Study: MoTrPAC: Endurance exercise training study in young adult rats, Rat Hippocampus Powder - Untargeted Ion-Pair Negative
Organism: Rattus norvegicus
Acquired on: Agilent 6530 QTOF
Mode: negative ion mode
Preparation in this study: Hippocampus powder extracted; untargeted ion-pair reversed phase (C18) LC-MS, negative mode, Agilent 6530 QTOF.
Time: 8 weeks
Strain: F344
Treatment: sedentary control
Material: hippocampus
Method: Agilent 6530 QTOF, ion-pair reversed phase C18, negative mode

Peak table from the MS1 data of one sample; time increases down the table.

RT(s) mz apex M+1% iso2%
688 1191.990 1.4e3 49 32
689 937.059 4.3e3 29 -
689 226.995 2.2e3 - -
689 1107.015 1.5e3 24 -
690 1055.349 1.2e3 73 -
690 131.945 1.0e3 - -
691 913.916 8.8e2 116 -
692 366.265 3.8e3 - -
692 402.297 2.3e3 24 -
692 119.035 1.0e3 - -
693 372.215 2.5e3 - -
693 399.323 2.2e3 43 -
693 612.250 1.6e3 45 -
693 910.149 1.5e3 - -
698 469.028 1.2e3 - -
698 116.928 9.2e2 - -
699 168.990 2.7e3 - -
699 477.184 2.7e3 - -
699 115.921 1.7e3 - -
700 212.979 4.2e3 - -
704 825.296 1.1e3 - -
707 357.312 1.2e3 - -
709 259.001 1.2e3 - -
713 244.986 2.3e3 - -
713 911.764 1.5e3 - -
714 485.334 1.0e3 - -
716 339.302 3.1e3 23 -
716 180.990 1.4e3 - -
717 826.787 1.8e3 - -
718 343.260 1.3e3 - -
718 509.190 9.5e2 - -
719 62.986 9.7e2 - -
720 571.855 1.6e3 - -
720 486.876 1.5e3 - -
720 276.992 1.1e3 - -
721 741.809 1.9e3 - -
721 656.831 1.8e3 - -
721 1081.720 1.4e3 - -
721 161.915 1.2e3 - -
722 1166.697 1.6e3 - -
